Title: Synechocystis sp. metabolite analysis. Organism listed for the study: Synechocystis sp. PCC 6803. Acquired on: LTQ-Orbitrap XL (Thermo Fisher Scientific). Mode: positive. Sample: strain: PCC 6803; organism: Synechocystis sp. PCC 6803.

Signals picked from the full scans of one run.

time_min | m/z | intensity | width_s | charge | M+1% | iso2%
8.60 | 193.0549 | 1.8e5 | 164 | - | - | -
8.60 | 694.4372 | 9.7e4 | 27 | 1 | 43 | -
8.60 | 492.2051 | 5.6e4 | 17 | - | - | -
8.60 | 180.1019 | 5.5e4 | 24 | - | - | -
8.60 | 229.1410 | 5.4e4 | 74 | - | - | -
8.65 | 1480.3999 | 1.0e5 | 18 | 3 | 278 | -
8.65 | 738.4635 | 8.1e4 | 24 | 1 | 39 | -
8.65 | 470.2232 | 5.2e4 | 17 | - | - | -
8.65 | 775.2928 | 4.9e4 | 15 | - | - | -
8.65 | 1231.8201 | 4.0e4 | 36 | - | - | -
8.65 | 554.2634 | 3.6e4 | 21 | - | - | -
8.65 | 1486.7436 | 3.2e4 | 24 | - | - | -
8.70 | 235.1744 | 9.5e4 | 35 | - | - | -
8.70 | 1111.0532 | 4.0e4 | 21 | 2 | 67 | -
8.70 | 411.7040 | 3.7e4 | 79 | - | - | -
8.74 | 570.3249 | 1.3e5 | 165 | 2 | 60 | -
8.74 | 994.4893 | 1.2e5 | 15 | 1 | 52 | -
8.74 | 547.9351 | 1.1e5 | 162 | - | - | -
8.74 | 282.1195 | 6.0e4 | 15 | - | - | -
8.79 | 252.1090 | 5.1e4 | 15 | - | - | -
8.84 | 419.6830 | 1.6e5 | 29 | 2 | 47 | -
8.84 | 1120.7293 | 1.4e5 | 157 | 1 | 31 | -
8.84 | 298.1145 | 1.3e5 | 15 | - | - | -
8.84 | 1148.7604 | 1.2e5 | 118 | - | - | -
8.84 | 302.1961 | 8.4e4 | 20 | - | - | -
8.84 | 232.1179 | 7.1e4 | 32 | - | - | -
8.84 | 229.1546 | 5.2e4 | 24 | - | - | -
8.84 | 1254.5349 | 5.0e4 | 71 | - | - | -
8.84 | 978.5997 | 4.4e4 | 62 | - | - | -
8.89 | 980.4996 | 1.7e5 | 23 | 1 | 61 | 16
8.89 | 1710.9734 | 3.5e4 | 95 | - | - | -
8.89 | 1010.5474 | 3.2e4 | 23 | - | - | -
8.94 | 899.5854 | 4.0e4 | 27 | 1 | 53 | -
8.99 | 901.6021 | 4.2e4 | 23 | 1 | 60 | -
9.04 | 235.1758 | 1.0e5 | 35 | - | - | -
9.04 | 730.5227 | 9.6e4 | 23 | 1 | 39 | -
9.04 | 810.3825 | 6.4e4 | 41 | 2 | 82 | -
9.04 | 708.5187 | 5.5e4 | 18 | 1 | 40 | -
9.04 | 708.5678 | 5.2e4 | 21 | - | - | -
9.04 | 376.0285 | 4.9e4 | 56 | - | - | -
9.04 | 378.0252 | 4.3e4 | 68 | - | - | -
9.04 | 1164.1816 | 4.1e4 | 21 | 2 | 106 | -
9.04 | 609.2628 | 3.9e4 | 33 | - | - | -
9.04 | 235.1913 | 3.2e4 | 111 | - | - | -
9.08 | 269.0880 | 2.2e5 | 17 | 1 | 9 | -
9.08 | 562.3360 | 8.1e4 | 161 | 1 | 18 | -
9.14 | 272.0797 | 7.8e4 | 15 | - | - | -
9.14 | 782.4899 | 5.5e4 | 27 | 1 | 34 | -
9.14 | 1200.8010 | 3.3e4 | 35 | 1 | 81 | -
9.19 | 174.0509 | 1.9e5 | 18 | - | - | -
9.19 | 485.2621 | 1.4e5 | 18 | 1 | 21 | -
9.19 | 156.0404 | 4.7e4 | 12 | - | - | -
9.19 | 235.1683 | 3.4e4 | 36 | - | - | -
9.23 | 415.1975 | 1.8e5 | 151 | - | - | -
9.23 | 476.2060 | 1.5e5 | 24 | 1 | 23 | -
9.23 | 411.4538 | 8.9e4 | 78 | - | - | -
9.23 | 208.1543 | 4.2e4 | 27 | - | - | -
9.29 | 548.2694 | 1.3e5 | 165 | - | - | -
9.29 | 214.0335 | 4.3e4 | 71 | - | - | -
9.29 | 193.0486 | 3.8e4 | 157 | - | - | -
9.29 | 196.0638 | 3.5e4 | 12 | - | - | -
9.29 | 994.5151 | 3.4e4 | 33 | - | - | -
9.34 | 242.0692 | 1.9e5 | 15 | - | - | -
9.34 | 235.1853 | 1.2e5 | 65 | - | - | -
9.34 | 216.0491 | 7.1e4 | 122 | - | - | -
9.34 | 982.4787 | 3.9e4 | 18 | 1 | 51 | -
9.34 | 1240.6990 | 3.7e4 | 21 | 1 | 90 | -
9.39 | 654.2253 | 1.0e5 | 18 | 1 | 24 | -
9.39 | 375.1146 | 5.4e4 | 18 | - | - | -
9.44 | 285.0829 | 1.3e5 | 15 | - | - | -
9.49 | 210.0621 | 1.9e5 | 154 | - | - | -
9.49 | 968.4996 | 8.5e4 | 24 | 1 | 60 | -
9.49 | 462.1904 | 6.3e4 | 24 | - | - | -
9.49 | 252.2168 | 4.3e4 | 284 | - | - | -
9.54 | 427.6804 | 9.2e4 | 27 | 2 | 41 | -
9.54 | 230.0692 | 5.0e4 | 72 | - | - | -
9.54 | 1250.6464 | 4.4e4 | 59 | 1 | 76 | -
9.54 | 1232.3223 | 4.3e4 | 78 | - | - | -
9.54 | 996.6109 | 3.8e4 | 42 | - | - | -
9.54 | 489.1826 | 3.5e4 | 15 | - | - | -
9.54 | 846.9370 | 3.2e4 | 32 | - | - | -
9.59 | 258.0641 | 2.2e5 | 17 | - | - | -
9.59 | 411.2031 | 8.3e4 | 86 | - | - | -
9.59 | 240.0535 | 4.1e4 | 14 | - | - | -
9.59 | 224.1855 | 3.4e4 | 51 | - | - | -
9.63 | 298.1145 | 8.4e4 | 17 | - | - | -
9.63 | 1212.6674 | 6.4e4 | 20 | 1 | 45 | -
9.68 | 215.1390 | 1.0e5 | 20 | - | - | -
9.68 | 890.9390 | 3.3e4 | 29 | - | - | -
9.68 | 253.1060 | 3.2e4 | 11 | - | - | -
9.73 | 166.0823 | 1.1e5 | 11 | - | - | -
9.73 | 236.1777 | 6.2e4 | 290 | - | - | -
9.78 | 263.1389 | 7.5e4 | 17 | - | - | -
9.78 | 190.1073 | 5.1e4 | 17 | - | - | -
9.78 | 1266.7758 | 4.0e4 | 17 | 1 | 59 | -
9.78 | 259.1037 | 3.4e4 | 14 | - | - | -
9.82 | 166.0894 | 8.4e4 | 14 | - | - | -
9.82 | 364.1137 | 7.7e4 | 14 | - | - | -
9.82 | 956.5430 | 4.6e4 | 33 | 1 | 66 | -
9.82 | 166.0927 | 3.7e4 | 14 | - | - | -
